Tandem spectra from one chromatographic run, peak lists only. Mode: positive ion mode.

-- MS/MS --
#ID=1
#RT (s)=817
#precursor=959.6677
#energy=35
#m/z,rel_int %
939.9443,100.0
941.6865,71.9
856.1804,70.6
673.5109,47.7

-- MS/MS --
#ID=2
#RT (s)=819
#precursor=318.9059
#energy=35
#m/z,rel_int %
277.8500,100.0

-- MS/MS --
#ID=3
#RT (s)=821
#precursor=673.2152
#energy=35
#m/z,rel_int %
650.7230,100.0
634.9825,35.6
665.6960,33.1
664.3231,30.3

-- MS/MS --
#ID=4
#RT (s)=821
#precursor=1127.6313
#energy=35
#m/z,rel_int %
307.1787,100.0
942.8392,61.8
794.7806,42.9
620.7546,35.1
768.5552,24.8

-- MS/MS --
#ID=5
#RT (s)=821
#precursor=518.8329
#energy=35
#m/z,rel_int %
500.4774,100.0
504.3131,90.0
495.4907,73.0
483.1102,45.2
472.3334,36.6
502.9525,17.3
475.5651,12.0
329.7955,10.1

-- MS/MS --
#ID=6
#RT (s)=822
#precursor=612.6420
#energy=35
#m/z,rel_int %
514.3461,100.0
522.9313,18.4
286.8943,16.9
593.8046,15.6
567.0426,12.2
420.3219,9.5
538.0181,5.2
571.0342,4.1
582.3823,3.6

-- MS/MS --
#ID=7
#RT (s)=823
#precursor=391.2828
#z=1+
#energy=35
#m/z,rel_int %
148.9566,100.0
280.0746,55.8
279.2001,45.6
350.9667,44.0
149.9614,44.0
166.9151,34.5
373.7921,19.8
360.2093,10.5
346.1203,8.8
238.8193,7.5
262.1369,7.2
275.9802,5.4
303.0445,5.3
161.0145,3.6
247.2504,3.4

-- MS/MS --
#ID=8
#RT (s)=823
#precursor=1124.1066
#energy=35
#m/z,rel_int %
1124.1127,100.0

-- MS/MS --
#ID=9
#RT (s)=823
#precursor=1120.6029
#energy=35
#m/z,rel_int %
726.6243,100.0
432.3778,99.8
878.1390,54.3

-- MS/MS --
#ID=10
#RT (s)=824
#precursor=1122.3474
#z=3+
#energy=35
#m/z,rel_int %
1999.0431,100.0
1971.2540,36.7
990.0627,14.8
1987.3754,13.6
1942.8344,12.0
1941.8788,7.8
991.2246,7.0
890.1284,6.0
1994.9000,6.0
1983.1171,5.0
1984.0691,3.8
878.2004,3.8
778.0377,3.3

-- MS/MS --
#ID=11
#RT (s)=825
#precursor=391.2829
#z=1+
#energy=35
#m/z,rel_int %
149.9421,100.0
149.0591,98.1
279.2151,80.1
279.9696,69.3
261.1260,38.5
369.8052,34.2
378.7026,27.6
166.9030,26.6
377.8805,25.1
347.0646,19.7
268.1421,17.1
167.9242,16.3
350.8616,12.0
374.1109,11.0
333.9473,10.5
333.1419,9.7
262.0128,8.7
329.2752,8.2
370.7849,8.2
375.1638,6.8
259.1486,4.8
377.0453,4.6

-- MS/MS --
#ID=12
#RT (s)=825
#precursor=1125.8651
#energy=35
#m/z,rel_int %
815.7880,100.0

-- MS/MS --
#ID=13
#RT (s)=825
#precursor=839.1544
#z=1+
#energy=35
#m/z,rel_int %
808.4780,100.0
820.2964,69.5
780.6237,51.3
711.6266,23.0

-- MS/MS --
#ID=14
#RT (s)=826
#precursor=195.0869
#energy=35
#m/z,rel_int %
137.9978,100.0
177.0058,33.1
151.0171,8.8
153.9238,6.6
133.0089,6.5
167.0522,6.3
139.1474,5.4
162.8972,5.3
89.0074,3.3
152.8980,3.3
180.9649,3.2

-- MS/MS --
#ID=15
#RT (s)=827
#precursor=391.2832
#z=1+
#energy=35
#m/z,rel_int %
149.0159,100.0
279.9793,48.3
278.9530,45.0
260.9386,23.6
149.8637,18.5
167.9325,16.8
166.8220,16.3
335.2403,13.1
301.8105,12.7
374.3390,11.5
261.7222,10.5
350.8251,8.7
347.0402,7.9
305.9947,7.8
345.7337,7.6
347.9204,7.3
363.7474,7.3
351.9628,6.6
274.1286,5.7
291.8630,5.5
278.0041,5.2
368.6656,3.4

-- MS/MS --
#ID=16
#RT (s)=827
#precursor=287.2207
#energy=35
#m/z,rel_int %
269.1969,100.0
246.0473,39.0
259.0538,29.6
175.0168,26.0
231.0045,24.5
199.0503,20.8
257.7727,17.7
210.9272,16.7
256.7684,13.5
225.0375,12.8
255.1075,12.8
156.9846,7.7
169.0557,6.5
246.9348,5.8
270.9535,5.3
241.2095,5.0
145.0144,4.6
195.1923,4.4
218.8344,3.9
253.1670,3.9
270.1026,3.9
188.9539,3.2

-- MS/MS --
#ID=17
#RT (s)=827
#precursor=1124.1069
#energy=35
#m/z,rel_int %
778.0816,100.0
1084.7637,73.3
327.9893,42.8
994.1180,32.6
781.2479,21.6

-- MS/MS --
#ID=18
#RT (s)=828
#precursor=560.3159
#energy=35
#m/z,rel_int %
517.1942,100.0
227.1760,54.1
535.8817,53.9
456.7190,29.3
464.3356,25.9
496.3815,13.6
270.3127,12.1

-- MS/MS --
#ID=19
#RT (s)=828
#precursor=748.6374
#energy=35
#m/z,rel_int %
738.9778,100.0

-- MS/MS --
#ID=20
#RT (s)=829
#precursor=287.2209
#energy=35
#m/z,rel_int %
269.1306,100.0
245.8612,43.0
217.1019,23.1
242.2333,21.0
225.0368,19.9
255.0863,16.7
276.9627,16.3
199.0008,14.6
161.2038,11.6
175.0574,11.1
171.8355,10.4
148.1138,10.2
250.9639,9.4
149.1704,9.1
269.7648,6.7
205.0757,6.3
246.8703,6.0
241.0143,5.9
227.0469,5.4
157.1154,4.5
215.1278,4.5
196.9793,3.9

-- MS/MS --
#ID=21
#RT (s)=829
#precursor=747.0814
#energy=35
#m/z,rel_int %
719.7464,100.0
738.0461,74.6
702.6328,47.0
715.7639,25.8
703.5986,20.4
544.2465,19.9
705.7850,10.3

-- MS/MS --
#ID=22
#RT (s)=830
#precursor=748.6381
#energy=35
#m/z,rel_int %
268.8267,100.0
681.4014,49.6
362.8087,39.5
702.9408,16.0
650.0625,9.3
610.7353,6.1

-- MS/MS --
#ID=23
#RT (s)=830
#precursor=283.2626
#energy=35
#m/z,rel_int %
265.2596,100.0
241.8390,58.2
247.2340,51.6
241.2153,42.1
213.0642,14.5
251.2122,10.7
255.1100,9.5
134.9525,8.6
120.8687,7.6
164.9820,7.3
154.9820,6.7
149.0041,6.4
199.0650,6.2
219.0692,5.9
88.8711,5.9
227.0344,4.9
163.0967,4.1
124.8999,4.0
95.0469,3.9
177.1129,3.8
187.1154,3.8
209.1235,3.4

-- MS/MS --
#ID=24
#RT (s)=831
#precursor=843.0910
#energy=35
#m/z,rel_int %
425.0047,100.0
814.5798,91.0
825.6977,70.4
824.5604,49.0
675.0615,41.4

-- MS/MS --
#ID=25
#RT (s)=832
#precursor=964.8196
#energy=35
#m/z,rel_int %
903.6165,100.0
951.8620,90.7
542.2867,42.3
657.9410,13.7

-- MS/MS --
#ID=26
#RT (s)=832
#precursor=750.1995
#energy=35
#m/z,rel_int %
745.2781,100.0
704.0488,75.1
415.8353,18.3

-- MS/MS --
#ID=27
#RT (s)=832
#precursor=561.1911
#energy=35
#m/z,rel_int %
543.1124,100.0
515.0070,92.3
538.9875,33.2
517.0275,27.2
520.1974,24.0
225.0694,19.2
344.3442,18.5
304.2739,17.6
489.3514,6.7
543.7796,6.6
526.7361,5.8

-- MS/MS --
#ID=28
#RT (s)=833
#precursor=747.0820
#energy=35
#m/z,rel_int %
432.7006,100.0
739.6557,96.0
684.8520,58.3
720.2952,24.8
496.2014,22.0
390.9631,12.1
622.3998,9.3

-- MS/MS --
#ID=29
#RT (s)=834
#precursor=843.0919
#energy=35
#m/z,rel_int %
814.1177,100.0
834.9551,60.7
812.0904,54.9
577.3534,37.2
797.1651,36.1
824.6639,31.9
832.8740,20.5
493.3843,7.3

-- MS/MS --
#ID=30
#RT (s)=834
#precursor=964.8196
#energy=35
#m/z,rel_int %
946.9605,100.0
397.2386,82.2
817.4642,21.3
904.8841,19.7

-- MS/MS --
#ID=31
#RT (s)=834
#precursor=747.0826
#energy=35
#m/z,rel_int %
702.7405,100.0
726.6401,60.4
729.9232,49.3
713.4202,43.0
544.2830,41.7
591.7267,24.0
729.0162,20.3

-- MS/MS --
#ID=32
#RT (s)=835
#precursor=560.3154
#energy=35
#m/z,rel_int %
518.9247,100.0
489.3371,73.2
542.9842,37.0
516.7264,13.7
357.1368,9.1
540.1262,5.7

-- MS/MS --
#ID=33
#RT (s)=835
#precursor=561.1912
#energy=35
#m/z,rel_int %
530.4216,100.0
543.0856,53.7
448.4800,37.5
442.9233,26.7
516.6920,20.8
404.4641,12.2
520.2585,8.9
535.7639,8.9
515.0217,8.0
499.0355,8.0

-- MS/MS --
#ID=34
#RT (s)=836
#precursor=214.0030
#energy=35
#m/z,rel_int %
172.8129,100.0

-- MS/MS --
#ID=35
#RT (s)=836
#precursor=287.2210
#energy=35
#m/z,rel_int %
269.0717,100.0
199.0904,22.1
231.1720,20.4
255.2430,19.2
241.2178,13.3
211.1907,12.7
229.1847,12.5
177.1194,12.2
160.9940,12.1
224.7524,10.1
107.0566,9.9
259.1569,9.4
145.0665,8.8
204.2237,7.6
111.0693,7.6
185.1576,6.5
212.8224,6.4
245.9697,6.3
174.8540,6.2
242.7439,5.6
227.0622,5.1

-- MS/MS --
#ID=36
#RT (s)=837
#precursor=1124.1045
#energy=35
#m/z,rel_int %
1093.9423,100.0
1106.1797,65.3
669.1082,39.4
341.1171,32.9
1099.2104,20.9
468.8118,15.9
992.2351,14.1
792.6586,10.7
476.8704,6.9
312.1980,6.5
941.3882,4.5

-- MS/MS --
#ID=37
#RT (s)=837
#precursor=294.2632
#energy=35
#m/z,rel_int %
249.0042,100.0
276.1281,7.6

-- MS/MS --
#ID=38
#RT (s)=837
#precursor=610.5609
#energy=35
#m/z,rel_int %
578.9531,100.0
556.7506,95.8
569.2462,63.8
439.3889,57.4
600.3285,52.5
587.9227,47.4
602.9612,45.9
564.8777,45.6
554.0722,38.4
594.1103,32.0
591.8539,31.9
512.2700,29.2
401.4268,26.6
545.6307,23.3
269.0669,21.2
475.3035,21.0
563.9676,18.0
494.1757,12.3
595.1031,10.9
522.4506,10.1

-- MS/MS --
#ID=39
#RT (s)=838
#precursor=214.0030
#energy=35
#m/z,rel_int %
172.8165,100.0

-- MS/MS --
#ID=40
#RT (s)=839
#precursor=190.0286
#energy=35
#m/z,rel_int %
157.9905,100.0
148.9667,14.2

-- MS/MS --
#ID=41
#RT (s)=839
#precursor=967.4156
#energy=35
#m/z,rel_int %
894.5117,100.0
259.2287,76.2
370.9355,38.0

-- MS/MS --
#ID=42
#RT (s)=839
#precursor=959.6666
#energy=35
#m/z,rel_int %
941.5784,100.0
953.3853,53.3
871.6950,25.5
401.9682,12.4

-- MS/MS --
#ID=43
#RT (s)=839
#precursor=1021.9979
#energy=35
#m/z,rel_int %
890.0493,100.0
778.1665,62.5
891.0590,19.1
789.9579,11.4
646.0576,9.4
779.0867,6.7
546.0636,4.4
758.2839,4.0
894.5958,3.4

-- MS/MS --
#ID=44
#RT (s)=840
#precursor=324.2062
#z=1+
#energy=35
#m/z,rel_int %
268.2305,100.0

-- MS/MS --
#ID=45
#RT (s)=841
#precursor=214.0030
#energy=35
#m/z,rel_int %
172.8727,100.0
195.8880,4.9

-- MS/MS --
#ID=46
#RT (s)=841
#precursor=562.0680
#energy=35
#m/z,rel_int %
525.9194,100.0
432.0269,56.9
534.4211,53.4
463.1516,47.7
547.2402,25.9
515.8547,20.9
511.2687,15.9
404.9796,8.4

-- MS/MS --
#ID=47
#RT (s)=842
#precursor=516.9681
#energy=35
#m/z,rel_int %
499.1593,100.0
498.2587,95.3
484.8937,40.7
481.1925,34.3
419.2014,29.9
474.7097,29.9
490.2719,29.9
475.7446,23.8
502.5869,18.8
146.1547,18.3
499.8661,11.5

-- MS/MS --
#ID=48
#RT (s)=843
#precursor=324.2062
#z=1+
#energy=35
#m/z,rel_int %
268.2444,100.0

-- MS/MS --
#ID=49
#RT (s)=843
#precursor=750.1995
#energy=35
#m/z,rel_int %
732.5309,100.0
581.0987,35.9
675.2374,28.1
521.5004,21.4
722.5453,12.2

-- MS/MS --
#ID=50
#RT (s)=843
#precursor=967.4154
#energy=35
#m/z,rel_int %
898.4736,100.0
865.0978,78.3
950.0182,24.8

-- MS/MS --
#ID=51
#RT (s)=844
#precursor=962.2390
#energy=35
#m/z,rel_int %
789.3416,100.0
942.2092,33.7
357.0071,33.3
322.3834,30.8
882.9133,11.5
762.8345,10.4
921.7175,7.1

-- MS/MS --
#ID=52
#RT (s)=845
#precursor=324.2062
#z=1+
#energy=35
#m/z,rel_int %
268.2045,100.0

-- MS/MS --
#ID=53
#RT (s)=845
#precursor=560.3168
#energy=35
#m/z,rel_int %
519.1042,100.0
532.3416,85.3
523.8314,82.2
386.7576,61.0
206.1671,59.1
541.1346,48.7
553.7583,45.4
471.9564,25.9
539.0965,21.8
461.5543,13.7

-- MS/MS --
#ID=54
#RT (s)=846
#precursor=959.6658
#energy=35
#m/z,rel_int %
945.6069,100.0
914.6802,45.9
758.1251,21.5
853.3219,12.9
597.0847,8.1

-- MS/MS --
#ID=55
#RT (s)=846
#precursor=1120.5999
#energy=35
#m/z,rel_int %
990.2449,100.0
877.9363,80.3
1105.2913,79.8
779.4358,79.0
678.2371,51.3

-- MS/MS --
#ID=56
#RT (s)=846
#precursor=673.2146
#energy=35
#m/z,rel_int %
620.4407,100.0
655.0085,99.4
634.7678,73.0
457.8989,27.9
512.7787,15.0

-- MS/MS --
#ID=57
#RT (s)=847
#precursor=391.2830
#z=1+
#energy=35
#m/z,rel_int %
149.0524,100.0
149.9783,75.1
279.2329,56.3
374.1849,41.5
280.0568,40.6
261.3056,27.2
375.3689,24.1
259.9302,20.4
168.0712,19.7
350.8641,18.0
347.3015,15.9
174.9886,15.9
261.9113,14.9
369.3130,14.4
358.0679,12.6
372.8319,10.9
377.2390,6.4
125.0398,3.1

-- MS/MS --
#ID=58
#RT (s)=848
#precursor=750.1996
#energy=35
#m/z,rel_int %
741.1904,100.0
732.8212,58.0
385.3441,6.9

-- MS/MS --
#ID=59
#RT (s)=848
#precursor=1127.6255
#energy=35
#m/z,rel_int %
901.0999,100.0
933.7620,83.6
733.6553,67.7
602.6814,28.5

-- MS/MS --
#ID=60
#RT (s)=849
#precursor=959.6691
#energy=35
#m/z,rel_int %
941.1865,100.0

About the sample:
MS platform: LTQ-FT (Thermo Fisher Scientific)
Sample: a blank or control run
Data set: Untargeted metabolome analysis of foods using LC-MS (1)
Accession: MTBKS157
